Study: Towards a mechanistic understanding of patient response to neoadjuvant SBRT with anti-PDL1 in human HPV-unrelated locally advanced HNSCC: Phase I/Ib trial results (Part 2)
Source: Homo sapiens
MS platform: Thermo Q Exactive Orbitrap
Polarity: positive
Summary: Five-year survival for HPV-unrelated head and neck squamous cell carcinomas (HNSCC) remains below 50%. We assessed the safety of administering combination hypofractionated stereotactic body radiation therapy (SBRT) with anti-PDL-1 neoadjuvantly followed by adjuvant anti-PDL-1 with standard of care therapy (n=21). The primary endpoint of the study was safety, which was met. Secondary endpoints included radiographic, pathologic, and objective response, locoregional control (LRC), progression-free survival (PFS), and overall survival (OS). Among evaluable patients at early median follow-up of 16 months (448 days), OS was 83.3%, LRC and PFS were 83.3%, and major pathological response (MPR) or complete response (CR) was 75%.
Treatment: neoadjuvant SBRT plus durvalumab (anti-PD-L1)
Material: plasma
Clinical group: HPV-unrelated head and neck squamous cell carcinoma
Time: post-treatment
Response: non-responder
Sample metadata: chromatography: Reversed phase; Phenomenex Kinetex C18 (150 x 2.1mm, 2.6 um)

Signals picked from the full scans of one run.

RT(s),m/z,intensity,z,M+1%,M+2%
119,788.670,2.6e4,-,-,-
119,219.138,2.4e4,-,-,-
119,774.599,2.3e4,-,-,-
119,767.576,2.3e4,-,-,-
119,391.284,2.3e4,-,-,-
119,407.748,2.2e4,-,-,-
119,197.153,2.0e4,-,-,-
119,83.123,1.8e4,-,-,-
119,828.551,1.7e4,-,-,-
119,110.522,1.3e4,-,-,-
120,331.247,1.5e5,-,-,-
120,480.344,1.4e5,1,22,-
120,398.326,1.1e5,-,-,-
120,295.226,1.1e5,-,-,-
120,258.279,9.4e4,-,-,-
120,408.247,3.4e4,-,-,-
120,400.764,2.5e4,-,-,-
120,197.165,2.1e4,-,-,-
120,448.341,3.2e4,-,-,-
120,424.341,4.0e5,1,24,-
120,313.237,2.9e5,1,23,-
120,420.258,8.7e4,-,-,-
120,403.232,8.0e4,-,-,-
120,353.229,5.9e4,-,-,-
120,163.112,3.6e4,-,-,-
120,327.216,1.6e4,-,-,-
120,233.914,1.2e4,-,-,-
120,768.553,1.1e4,-,-,-
120,745.590,9.3e3,-,-,-
121,447.258,4.0e5,1,26,-
121,469.240,2.5e5,-,-,-
121,429.247,7.9e4,-,-,-
121,256.299,4.7e4,-,-,-
121,272.258,4.5e4,-,-,-
121,136.021,1.9e4,-,-,-
122,622.342,8.9e4,-,-,-
122,627.298,4.6e4,-,-,-
122,211.169,1.4e4,-,-,-
122,450.357,1.2e4,-,-,-
122,228.195,2.7e5,1,16,-
122,250.177,2.7e4,-,-,-
122,597.287,2.8e5,1,31,7
122,575.305,2.7e5,1,33,-
122,526.263,1.3e5,1,26,-
122,463.231,9.2e4,1,33,-
122,620.363,1.8e4,-,-,-
122,233.110,1.2e4,-,-,-
123,400.341,1.2e5,1,25,-
123,332.330,5.2e4,1,25,-
123,450.320,2.5e4,-,-,-
123,378.239,1.4e4,-,-,-
123,783.634,7.8e3,-,-,-
123,426.357,2.2e5,1,25,-
123,279.092,5.7e4,-,-,-
123,283.237,1.6e4,-,-,-
123,799.666,9.0e3,-,-,-
123,231.137,7.7e3,-,-,-
123,733.611,6.6e3,-,-,-
124,407.747,7.6e3,-,-,-
124,251.127,8.8e4,-,-,-
124,209.117,3.7e4,-,-,-
124,331.247,2.8e4,-,-,-
125,650.373,7.3e4,-,-,-
125,655.328,4.2e4,1,41,-
125,225.195,4.5e4,-,-,-
125,820.490,2.6e4,-,-,-
125,326.378,1.7e4,-,-,-
125,194.154,1.4e4,-,-,-
125,846.505,1.2e4,-,-,-
125,786.656,1.1e4,-,-,-
125,764.521,8.8e3,-,-,-
125,790.619,7.7e3,-,-,-
125,794.568,6.9e3,-,-,-
125,125.000,6.0e3,-,-,-
125,177.091,4.2e4,-,-,-
125,371.326,3.5e4,-,-,-
125,284.330,1.4e4,-,-,-
125,822.492,1.1e4,-,-,-
125,241.227,7.3e3,-,-,-
126,158.154,2.2e5,-,-,-
126,209.153,7.8e4,-,-,-
127,415.211,1.9e5,1,25,-
127,432.237,1.3e5,1,31,-
127,437.192,6.0e4,-,-,-
127,286.143,1.9e4,-,-,-
127,460.268,1.3e4,-,-,-
127,119.085,1.3e4,-,-,-
127,281.138,8.6e3,-,-,-
127,299.148,5.3e3,-,-,-
128,300.289,1.3e4,-,-,-
128,873.524,5.9e3,-,-,-
128,197.165,1.6e5,-,-,-
128,111.521,4.4e3,-,-,-
129,145.032,1.7e4,-,-,-
129,868.489,8.5e3,-,-,-
129,144.926,8.3e3,-,-,-
129,236.998,4.9e3,-,-,-
129,212.201,8.9e4,-,-,-
129,145.031,1.0e4,-,-,-
129,106.950,4.8e3,-,-,-
130,160.001,6.6e3,-,-,-
130,423.198,3.0e4,-,-,-
130,129.957,1.6e4,-,-,-
130,252.908,5.9e3,-,-,-
131,302.232,8.7e3,-,-,-
131,133.960,1.5e4,-,-,-
131,145.040,7.4e3,-,-,-
131,360.362,6.6e3,-,-,-
131,794.566,6.3e3,-,-,-
132,247.166,5.1e3,-,-,-
133,144.924,7.1e3,-,-,-
133,84.081,1.7e5,-,-,-
133,113.071,1.5e5,-,-,-
133,84.064,1.4e5,-,-,-
133,609.288,1.1e5,-,-,-
133,281.164,5.8e4,-,-,-
133,171.943,5.0e4,-,-,-
133,97.076,2.8e4,-,-,-
133,84.057,2.3e4,-,-,-
133,173.941,2.2e4,-,-,-
133,429.372,2.0e4,-,-,-
133,145.031,1.8e4,-,-,-
133,789.618,1.7e4,-,-,-
133,74.060,1.6e4,-,-,-
133,104.952,1.3e4,-,-,-
133,848.519,9.5e3,-,-,-
133,114.091,8.8e3,-,-,-
134,179.093,4.7e4,-,-,-
134,122.096,5.9e3,-,-,-
134,81.045,1.1e5,-,-,-
134,80.049,1.2e4,-,-,-
134,145.027,9.0e3,-,-,-
135,451.229,4.0e5,1,22,-
135,446.274,3.6e5,1,24,-
135,429.247,1.4e5,-,-,-
135,474.305,7.3e4,-,-,-
135,95.060,2.7e4,-,-,-
136,144.934,1.1e4,-,-,-
136,253.227,2.0e4,-,-,-
136,821.492,1.1e4,-,-,-
136,846.503,1.0e4,-,-,-
136,705.581,8.8e3,-,-,-
136,430.379,8.5e3,-,-,-
136,794.564,7.7e3,-,-,-
137,148.987,1.6e4,-,-,-
137,844.489,1.4e4,-,-,-
137,734.568,1.2e4,-,-,-
137,221.870,8.3e3,-,-,-
137,146.930,7.3e3,-,-,-
137,186.008,1.4e4,-,-,-
137,872.521,1.3e4,-,-,-
138,84.064,6.0e4,-,-,-
138,236.997,1.5e4,-,-,-
138,104.107,1.5e4,-,-,-
138,145.041,1.2e4,-,-,-
138,136.022,7.1e3,-,-,-
138,637.318,4.1e5,1,33,-
138,632.363,2.2e5,-,-,-
138,104.959,4.3e4,-,-,-
138,832.581,3.6e4,-,-,-
138,129.958,2.2e4,-,-,-
138,145.023,1.7e4,-,-,-
138,145.127,1.5e4,-,-,-
138,144.837,1.4e4,-,-,-
138,148.981,1.3e4,-,-,-
138,284.330,1.3e4,-,-,-
139,526.292,1.6e4,-,-,-
139,144.932,1.5e4,-,-,-
140,145.032,1.4e4,-,-,-
140,145.035,1.2e4,-,-,-
140,131.956,1.1e4,-,-,-
140,144.935,1.1e4,-,-,-
140,144.932,9.5e3,-,-,-
140,542.322,4.4e3,-,-,-
141,145.033,1.1e4,-,-,-
141,146.939,7.4e3,-,-,-
141,829.554,6.5e3,-,-,-
141,147.128,7.6e3,-,-,-
142,186.008,7.7e3,-,-,-
142,757.619,6.4e3,-,-,-
143,90.977,4.5e4,-,-,-
143,118.086,3.1e4,-,-,-
143,502.292,1.9e4,-,-,-
143,828.550,1.7e4,-,-,-
143,132.003,1.7e4,-,-,-
143,636.757,9.4e3,-,-,-
143,103.131,8.6e3,-,-,-
143,772.584,7.8e3,-,-,-
143,217.104,7.2e3,-,-,-
143,144.923,6.3e3,-,-,-
143,219.872,6.2e3,-,-,-
143,102.947,5.9e3,-,-,-
143,65.019,4.9e3,-,-,-
143,107.967,4.8e3,-,-,-
143,80.049,8.1e3,-,-,-
143,822.497,6.6e3,-,-,-
143,106.950,3.9e3,-,-,-
144,144.942,8.6e3,-,-,-
144,872.522,6.9e3,-,-,-
144,753.587,6.1e3,-,-,-
144,145.023,1.1e4,-,-,-
144,643.368,2.0e4,-,-,-
144,129.958,1.2e4,-,-,-
144,79.990,8.8e3,-,-,-
144,111.521,5.6e3,-,-,-
145,665.350,3.8e5,1,37,8
145,660.394,2.1e5,1,37,8
145,681.324,4.3e4,-,-,-
145,688.426,2.8e4,-,-,-
145,829.553,6.3e3,-,-,-
145,147.128,5.3e3,-,-,-
145,145.026,4.3e3,-,-,-
146,145.028,5.6e3,-,-,-
146,81.045,6.1e4,-,-,-
146,113.071,5.9e4,-,-,-
146,327.250,1.5e4,-,-,-
146,158.964,1.1e4,-,-,-
146,322.294,1.1e4,-,-,-
146,796.524,1.0e4,-,-,-
146,136.112,8.7e3,-,-,-
146,735.571,5.9e3,-,-,-
146,125.082,5.3e3,-,-,-
146,746.602,4.6e3,-,-,-
147,102.947,2.7e3,-,-,-
147,822.491,4.6e3,-,-,-
147,144.924,4.1e3,-,-,-
148,307.274,2.2e4,-,-,-
148,131.533,3.2e4,-,-,-
148,851.438,1.2e4,-,-,-
148,84.064,7.2e4,-,-,-
148,132.035,7.9e3,-,-,-
148,103.131,6.9e3,-,-,-
148,299.257,6.5e3,-,-,-
148,788.671,5.5e3,-,-,-
148,102.068,3.3e3,-,-,-
149,542.323,4.7e4,1,43,-
149,478.292,2.5e4,1,18,-
149,564.305,1.5e4,1,43,-
149,830.564,1.1e4,-,-,-
149,734.568,9.3e3,-,-,-
149,546.352,8.9e3,-,-,-
149,144.930,5.8e3,-,-,-
149,500.273,5.8e3,-,-,-
149,312.325,5.6e3,-,-,-
149,840.517,5.4e3,-,-,-
149,809.649,5.3e3,-,-,-
149,768.550,5.1e3,-,-,-
149,792.587,4.3e3,-,-,-
149,510.354,4.1e3,-,-,-
149,812.670,3.9e3,-,-,-
149,177.044,3.6e3,-,-,-
149,226.951,3.6e3,-,-,-
149,140.011,3.2e3,-,-,-
149,182.022,3.0e3,-,-,-
149,338.341,2.7e5,1,24,3
149,796.075,6.9e3,-,-,-
149,113.017,6.7e3,-,-,-
149,808.074,6.1e3,-,-,-
149,793.051,4.0e3,-,-,-
149,140.996,3.1e3,-,-,-
149,838.626,2.6e3,-,-,-
150,333.334,3.2e3,-,-,-
150,727.568,2.9e3,-,-,-
151,856.581,4.2e3,-,-,-
151,144.933,3.9e3,-,-,-
151,778.534,2.5e3,-,-,-
151,767.540,2.5e3,-,-,-
151,369.383,2.2e3,-,-,-
151,524.370,2.7e4,1,28,-
151,744.552,8.7e3,-,-,-
151,773.587,5.3e3,1,63,-
151,793.557,5.2e3,2,129,-
151,145.033,4.0e3,-,-,-
151,818.565,3.6e3,-,-,-
151,497.342,3.4e3,-,-,-
151,690.562,3.2e3,-,-,-
151,112.519,3.0e3,-,-,-
151,747.572,2.8e3,-,-,-
151,408.248,2.5e3,-,-,-
151,132.055,2.4e3,-,-,-
151,119.089,2.1e3,-,-,-
152,123.941,3.4e3,-,-,-
152,140.904,2.9e3,-,-,-
152,254.247,2.5e3,-,-,-
152,637.304,1.2e4,-,-,-
152,654.330,7.6e3,-,-,-
152,112.021,6.1e3,-,-,-
152,282.278,2.6e3,-,-,-
152,116.143,2.5e3,-,-,-
153,467.372,2.5e3,-,-,-
153,89.115,2.2e3,-,-,-
153,106.001,1.7e3,-,-,-
153,820.581,3.6e3,-,-,-
153,252.174,2.5e3,-,-,-
154,804.550,3.9e4,1,60,-
154,832.582,3.7e4,-,-,-
154,813.618,1.2e4,-,-,-
154,836.613,8.0e3,-,-,-
154,795.572,6.9e3,-,-,-
154,468.308,6.1e3,-,-,-
154,770.566,5.7e3,-,-,-
154,103.050,4.3e3,-,-,-
154,797.527,3.9e3,-,-,-
154,866.537,3.4e3,-,-,-
154,809.082,3.4e3,-,-,-
154,125.000,2.4e3,-,-,-
154,98.919,1.7e3,-,-,-
155,248.169,1.8e3,-,-,-
155,104.107,1.1e4,-,-,-
155,568.339,7.5e3,-,-,-
155,122.924,4.0e3,-,-,-
155,140.991,3.6e3,-,-,-
155,144.837,3.2e3,-,-,-
155,727.568,3.1e3,-,-,-
155,151.131,2.1e3,-,-,-
155,282.168,1.7e3,-,-,-
156,81.045,7.3e4,-,-,-
156,113.071,5.7e4,-,-,-
156,140.082,5.4e4,-,-,-
156,98.071,1.1e4,-,-,-
156,122.071,1.1e4,-,-,-
156,280.263,7.5e3,-,-,-
156,110.071,6.9e3,-,-,-
156,152.081,6.1e3,-,-,-
156,468.389,5.5e3,-,-,-
156,84.044,4.8e3,-,-,-
156,120.055,3.9e3,-,-,-
156,407.747,3.9e3,-,-,-
156,111.092,3.6e3,-,-,-
156,144.934,3.6e3,-,-,-
156,522.354,2.8e3,-,-,-
156,717.590,2.8e3,-,-,-
156,102.055,2.5e3,-,-,-
156,195.993,2.1e3,-,-,-
156,496.339,7.8e3,-,-,-
156,512.415,7.6e3,-,-,-
156,380.336,5.5e3,-,-,-
156,336.326,5.3e3,-,-,-
156,755.539,2.0e3,-,-,-
157,91.006,3.6e3,-,-,-
157,723.540,2.4e3,-,-,-
157,184.169,2.2e3,-,-,-
158,556.441,5.3e3,-,-,-
158,818.602,2.9e3,-,-,-
158,198.017,2.5e3,-,-,-
158,819.572,4.1e3,-,-,-
158,216.923,2.4e3,-,-,-
158,369.384,1.6e3,-,-,-
158,132.957,1.4e3,-,-,-
159,352.320,5.7e3,-,-,-
159,100.011,2.5e3,-,-,-
159,374.302,2.1e3,-,-,-
159,513.418,1.9e3,-,-,-
159,145.985,3.2e5,-,-,-
159,105.953,1.1e5,-,-,-
159,81.045,5.9e4,-,-,-
159,518.323,1.3e4,1,31,-
159,424.362,5.4e3,-,-,-
159,839.511,3.6e3,-,-,-
159,346.308,3.2e3,-,-,-
159,540.305,2.8e3,-,-,-
159,183.020,2.3e3,-,-,-
159,145.127,1.8e3,-,-,-
159,272.258,1.4e3,-,-,-
160,324.326,2.8e5,1,21,3
160,380.336,5.2e3,-,-,-
160,228.232,5.0e3,-,-,-
160,746.567,5.0e3,-,-,-
160,385.292,4.3e3,-,-,-
160,754.591,3.5e3,-,-,-
160,815.692,3.2e3,-,-,-
160,258.980,2.3e3,-,-,-
160,771.069,2.3e3,-,-,-
160,120.102,2.1e3,-,-,-
160,214.180,1.8e3,-,-,-
160,142.123,1.8e3,-,-,-
160,833.585,2.1e4,-,-,-
160,179.093,1.3e4,-,-,-
160,796.618,6.6e3,-,-,-
160,341.266,6.1e3,-,-,-
160,614.483,4.0e3,-,-,-
160,336.310,3.6e3,-,-,-
160,840.516,3.2e3,-,-,-
160,98.984,2.8e3,-,-,-
160,798.538,2.7e3,-,-,-
160,750.542,2.3e3,-,-,-
161,90.507,6.5e3,-,-,-
161,109.076,4.0e3,-,-,-
161,112.519,3.7e3,-,-,-
161,216.986,1.8e3,-,-,-
161,148.935,1.8e3,-,-,-
162,544.339,3.2e4,1,39,-
162,84.057,1.3e4,-,-,-
162,566.321,8.9e3,1,27,-
162,782.060,5.4e3,-,-,-
162,65.019,2.7e3,-,-,-
162,747.572,2.5e3,-,-,-
162,167.998,2.1e3,-,-,-
162,130.086,2.0e3,-,-,-
162,227.154,1.9e3,-,-,-
